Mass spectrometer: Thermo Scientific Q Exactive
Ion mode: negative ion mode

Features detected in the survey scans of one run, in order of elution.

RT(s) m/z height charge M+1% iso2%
432 620.335 1.5e5 - - -
432 594.310 1.2e5 - - -
432 859.527 1.1e5 - - -
432 192.066 8.0e5 1 14 -
432 305.160 4.0e5 - - -
432 226.996 3.5e5 - - -
432 457.236 3.5e5 1 23 -
432 260.104 3.2e5 - - -
432 509.344 2.6e5 - - -
432 496.247 1.5e5 - - -
432 319.176 1.5e5 - - -
432 581.320 1.4e5 - - -
432 408.185 1.3e5 - - -
432 935.546 1.3e5 - - -
433 595.288 6.7e5 - - -
433 525.302 5.6e5 - - -
433 409.236 4.6e5 1 20 -
433 496.268 2.4e5 - - -
433 504.309 2.3e5 - - -
433 546.314 2.2e5 - - -
433 481.236 1.8e5 - - -
433 331.176 1.5e5 - - -
433 437.267 1.5e5 - - -
433 594.241 1.2e5 - - -
433 118.041 1.2e5 - - -
433 87.009 5.9e5 - - -
433 806.497 2.0e5 - - -
433 134.894 1.9e5 - - -
433 224.165 1.8e5 - - -
433 569.269 1.7e5 - - -
433 529.907 1.2e5 - - -
433 218.034 2.7e5 - - -
433 462.286 1.3e5 - - -
433 228.993 1.3e5 - - -
434 208.934 2.9e5 - - -
434 571.288 2.5e5 - - -
434 624.994 1.3e5 - - -
434 210.931 1.4e5 - - -
435 100.004 4.6e5 - - -
435 285.126 3.0e5 - - -
435 365.246 1.4e5 - - -
435 96.969 1.4e5 - - -
436 621.999 1.9e5 - - -
436 595.496 1.7e5 - - -
438 330.919 1.4e5 - - -
439 231.077 2.4e5 - - -
441 661.275 2.5e5 1 31 -
441 530.279 5.0e5 1 33 -
443 594.498 1.3e5 - - -
443 140.922 1.2e5 - - -
443 142.917 1.2e5 - - -
443 70.926 1.2e5 - - -
443 594.240 1.1e5 - - -
444 534.990 1.1e5 - - -
444 498.657 1.2e5 - - -
445 839.003 2.5e5 - - -
445 534.324 1.1e5 - - -
446 178.051 3.4e5 - - -
449 234.048 1.3e5 - - -
449 143.027 1.3e5 - - -
450 193.062 1.4e5 - - -
450 172.098 1.7e5 - - -
450 70.965 1.3e5 - - -
450 486.495 1.3e5 - - -
451 498.262 6.8e5 1 32 31
451 528.263 2.6e5 1 34 -
451 140.923 1.3e5 - - -
451 142.919 1.3e5 - - -
451 462.286 2.2e5 1 30 -
451 640.332 1.7e5 - - -
451 598.492 1.6e5 - - -
451 784.003 1.2e5 - - -
451 656.667 1.1e5 - - -
451 696.331 1.1e5 - - -
452 697.995 2.2e5 - - -
453 263.628 1.6e5 - - -
453 502.274 2.2e5 - - -
454 605.662 1.8e5 - - -
454 500.278 7.1e5 1 29 -
454 514.993 2.8e5 - - -
454 801.338 1.6e5 - - -
454 158.082 1.3e5 - - -
454 747.669 1.2e5 - - -
454 945.342 1.2e5 - - -
455 587.994 1.7e5 - - -
455 783.670 3.1e5 1 20 -
455 408.654 2.0e5 - - -
455 459.993 1.8e5 - - -
455 698.660 1.2e5 - - -
455 461.990 7.5e5 - - -
455 280.042 1.1e5 - - -
456 782.339 2.0e5 - - -
456 596.495 1.8e5 - - -
456 946.008 1.5e5 - - -
456 872.674 1.7e5 - - -
456 141.031 1.3e5 - - -
456 768.000 1.3e5 - - -
457 658.665 1.9e5 - - -
457 604.997 1.5e5 - - -
457 480.657 3.4e5 - - -
457 550.662 2.7e5 - - -
457 246.991 2.4e5 - - -
457 875.337 1.1e5 - - -
457 692.669 3.5e5 - - -
457 835.009 1.5e5 - - -
457 729.336 1.5e5 - - -
458 408.987 7.4e5 - - -
458 625.992 1.4e5 - - -
458 137.986 1.9e5 - - -
458 279.039 9.1e5 - - -
458 98.025 5.0e5 - - -
458 568.995 1.9e5 - - -
458 141.029 1.4e5 - - -
459 146.967 4.0e5 - - -
459 385.481 3.8e5 - - -
459 243.062 1.8e5 - - -
460 695.998 6.2e5 - - -
460 767.334 1.7e5 - - -
460 496.327 2.5e5 - - -
460 461.657 1.8e5 - - -
461 276.479 4.1e5 - - -
461 803.335 1.4e5 - - -
461 392.318 1.4e5 - - -
461 839.502 1.3e5 - - -
461 488.492 4.9e5 - - -
461 405.992 2.2e5 - - -
461 333.477 1.9e5 - - -
461 597.494 1.7e5 - - -
461 874.671 1.5e5 - - -
461 430.316 1.4e5 - - -
461 87.946 1.2e5 - - -
461 804.000 1.2e5 - - -
461 925.677 1.2e5 - - -
461 143.970 1.1e5 - - -
461 567.996 1.1e5 - - -
461 353.987 7.8e5 - - -
461 71.013 1.6e5 - - -
462 500.987 3.9e5 - - -
462 661.993 1.2e5 - - -
462 281.036 3.3e5 - - -
462 554.656 1.6e5 - - -
462 447.984 1.4e5 - - -
462 586.663 1.3e5 - - -
462 356.482 1.2e5 - - -
463 352.989 4.2e5 - - -
463 552.659 4.1e5 - - -
463 697.329 3.5e5 - - -
463 553.324 3.4e5 - - -
463 380.489 3.3e5 - - -
463 766.668 2.2e5 - - -
463 642.329 2.1e5 - - -
463 837.506 2.1e5 - - -
463 569.993 1.8e5 - - -
463 802.004 1.8e5 - - -
463 926.342 1.2e5 - - -
463 732.664 1.2e5 - - -
463 517.989 7.0e5 - - -
463 490.489 6.3e5 - - -
463 435.489 6.0e5 - - -
463 434.490 3.7e5 - - -
463 840.002 3.1e5 - - -
463 623.995 2.5e5 - - -
463 544.490 2.4e5 - - -
463 641.663 2.2e5 - - -
463 640.998 2.1e5 - - -
463 439.483 1.9e5 - - -
463 677.664 1.8e5 - - -
463 570.992 1.7e5 - - -
463 587.328 1.7e5 - - -
463 622.997 1.7e5 - - -
463 519.320 1.6e5 - - -
463 530.279 1.5e5 - - -
463 657.334 1.4e5 - - -
463 478.660 1.4e5 - - -
463 390.987 1.3e5 - - -
463 555.321 1.2e5 - - -
463 410.984 6.2e5 - - -
463 944.011 2.0e5 - - -
463 87.999 1.1e5 - - -
464 659.996 2.2e5 - - -
464 445.987 4.7e5 - - -
464 551.993 4.4e5 - - -
464 515.326 3.5e5 - - -
464 519.986 2.5e5 - - -
464 458.995 2.3e5 - - -
464 413.980 1.9e5 - - -
464 836.507 1.9e5 - - -
464 142.918 1.5e5 - - -
464 872.008 1.5e5 - - -
464 764.006 1.1e5 - - -
464 131.035 1.1e5 - - -
464 72.923 1.1e5 - - -
464 140.922 1.6e5 - - -
464 70.926 1.5e5 - - -
465 426.322 3.7e5 - - -
465 836.673 3.4e5 - - -
465 585.997 1.2e5 - - -
465 785.668 2.0e5 - - -
465 834.676 1.3e5 - - -
466 300.984 3.3e5 - - -
466 462.323 2.3e5 - - -
466 589.991 1.2e5 - - -
466 463.987 8.0e5 - - -
466 444.655 4.3e5 - - -
466 499.323 1.5e5 - - -
466 460.992 9.2e5 - - -
466 695.332 7.4e5 - - -
466 445.321 4.7e5 - - -
466 438.484 4.1e5 - - -
466 838.671 3.2e5 1 18 -
466 837.006 3.2e5 - - -
466 406.990 2.4e5 - - -
466 676.333 1.9e5 - - -
466 802.669 1.8e5 - - -
466 329.981 1.3e5 - - -
466 871.343 1.3e5 - - -
466 624.661 1.2e5 - - -
466 249.977 1.2e5 - - -
466 728.005 1.1e5 1 57 -
467 693.335 4.5e5 - - -
467 839.336 2.6e5 - - -
467 604.330 1.6e5 - - -
467 483.319 1.5e5 - - -
467 764.672 1.4e5 - - -
467 391.652 1.3e5 - - -
467 571.991 1.2e5 - - -
467 588.660 1.6e5 - - -
467 498.990 8.5e5 - - -
467 332.478 5.0e5 - - -
467 836.008 3.8e5 - - -
467 783.005 2.8e5 - - -
467 730.001 2.5e5 1 47 78
467 514.660 1.9e5 - - -
467 493.484 1.9e5 - - -
467 874.005 1.8e5 - - -
467 606.327 1.8e5 - - -
467 800.673 1.7e5 - - -
467 786.999 1.3e5 - - -
467 141.973 1.2e5 - - -
467 927.008 1.1e5 - - -
468 499.656 7.9e5 1 12 -
468 497.659 6.6e5 - - -
468 517.323 4.1e5 - - -
468 487.493 3.0e5 - - -
468 317.162 1.5e5 - - -
468 305.976 7.7e5 - - -
468 692.004 1.9e5 1 24 -
468 800.006 1.4e5 - - -
468 381.487 7.0e5 - - -
468 436.487 7.0e5 - - -
468 500.321 6.1e5 - - -
468 110.917 4.6e5 - - -
468 446.653 3.6e5 - - -
468 513.995 3.1e5 - - -
468 492.486 3.1e5 - - -
468 409.320 2.4e5 - - -
468 838.505 2.2e5 - - -
468 178.949 1.7e5 - - -
468 515.992 7.8e5 - - -
468 838.005 5.8e5 - - -
468 426.988 4.9e5 - - -
468 516.657 4.1e5 - - -
468 465.984 3.7e5 - - -
468 466.983 3.5e5 - - -
468 277.478 2.9e5 - - -
468 784.336 2.7e5 - - -
468 463.654 2.7e5 - - -
468 518.654 2.6e5 - - -
468 410.651 2.5e5 - - -
468 766.003 2.0e5 - - -
468 433.492 1.8e5 - - -
468 730.667 1.7e5 - - -
468 541.495 1.4e5 - - -
468 166.018 1.2e5 - - -
468 835.508 1.2e5 - - -
468 841.000 1.1e5 - - -
469 382.486 9.4e5 - - -
469 304.978 2.8e5 - - -
469 501.653 2.8e5 - - -
469 359.978 2.5e5 - - -
469 678.330 1.4e5 - - -
469 304.063 7.7e5 - - -
469 303.070 2.8e5 - - -
469 549.996 1.5e5 - - -
469 481.322 3.1e5 - - -
469 70.927 1.3e5 - - -
469 142.919 1.3e5 - - -
470 479.325 1.9e5 - - -
470 411.317 1.6e5 - - -
470 143.028 1.6e5 - - -
470 499.989 1.4e5 - - -
470 383.484 9.1e5 - - -
470 491.487 5.3e5 - - -
470 785.002 2.9e5 - - -
470 835.342 2.3e5 1 28 -
470 429.650 2.1e5 - - -
470 675.001 1.5e5 - - -
470 840.668 1.4e5 - - -
470 208.061 1.2e5 - - -
470 275.481 4.1e5 - - -
470 657.999 1.9e5 - - -
470 386.480 1.6e5 - - -
470 545.489 1.5e5 - - -
471 443.990 3.6e5 - - -
471 326.487 2.8e5 - - -
471 425.656 2.3e5 - - -
471 307.974 2.0e5 - - -
471 412.981 2.0e5 - - -
471 731.333 1.7e5 - - -
471 252.973 4.7e5 - - -
471 496.993 4.4e5 - - -
471 516.990 3.9e5 - - -
471 428.985 3.1e5 - - -
471 278.476 1.4e5 - - -
471 639.665 1.4e5 - - -
471 643.660 1.3e5 - - -
471 502.318 1.2e5 - - -
472 91.967 8.7e5 - - -
472 358.980 8.2e5 - - -
472 127.943 7.8e5 - - -
472 411.983 7.1e5 - - -
472 489.490 7.0e5 - - -
472 384.483 6.4e5 - - -
472 694.001 6.2e5 1 25 -
472 302.981 6.0e5 - - -
472 551.327 3.4e5 - - -
472 274.482 2.9e5 - - -
472 482.653 2.4e5 - - -
472 765.337 1.9e5 - - -
472 678.996 1.7e5 - - -
472 360.977 1.5e5 - - -
472 834.010 1.4e5 - - -
472 694.666 7.0e5 1 20 71
472 437.486 6.1e5 - - -
472 427.653 5.0e5 - - -
472 428.319 4.7e5 - - -
472 837.339 3.4e5 - - -
472 481.988 2.7e5 - - -
472 659.331 2.3e5 - - -
472 660.662 2.0e5 - - -
472 443.324 2.0e5 - - -
472 642.994 1.9e5 - - -
472 675.668 1.8e5 - - -
472 606.993 1.5e5 - - -
472 661.327 1.4e5 - - -
472 393.649 1.2e5 - - -
472 231.953 1.1e5 - - -
472 498.324 8.6e5 - - -
472 553.990 2.7e5 - - -
472 447.318 2.7e5 - - -
472 464.320 2.6e5 - - -
472 479.991 2.5e5 - - -
472 543.492 2.4e5 - - -
472 676.999 2.1e5 - - -
472 518.987 2.1e5 - - -
472 542.493 2.0e5 - - -
472 589.326 1.5e5 - - -
472 623.330 1.3e5 - - -
472 781.673 1.2e5 - - -
472 944.676 1.2e5 3 106 -
473 128.035 5.8e5 - - -
473 176.952 1.4e5 - - -
473 196.973 1.2e5 - - -
473 873.340 1.7e5 - - -
475 208.065 4.4e5 - - -
475 169.007 1.7e5 - - -
476 216.981 6.1e5 1 8 -
476 152.002 3.6e5 - - -
476 231.992 3.3e5 - - -
476 256.039 2.3e5 - - -
476 258.921 1.8e5 - - -
476 145.050 1.5e5 - - -
476 276.931 1.2e5 - - -
476 198.954 2.2e5 - - -
476 79.957 1.3e5 - - -
476 93.034 1.1e5 - - -
476 171.004 1.6e5 - - -
477 116.004 2.7e5 - - -
477 224.007 2.1e5 - - -
477 96.922 2.0e5 - - -
477 222.010 1.6e5 - - -
477 330.919 2.5e5 1 28 43
478 312.908 1.3e5 1 26 49
478 130.957 1.9e5 - - -
478 140.986 4.7e5 - - -
478 108.902 1.2e5 - - -
479 208.934 6.8e5 - - -
479 144.012 4.0e5 - - -
479 210.931 2.9e5 - - -
479 88.004 1.9e5 - - -
479 136.051 1.1e5 - - -
479 130.889 1.1e5 - - -
479 100.022 3.7e5 - - -
479 168.066 3.1e5 - - -
479 326.110 1.3e5 - - -
479 115.040 4.2e5 - - -
480 96.969 2.1e5 - - -
480 94.965 1.9e5 - - -
480 183.060 1.5e5 - - -
481 191.082 6.1e5 1 11 -
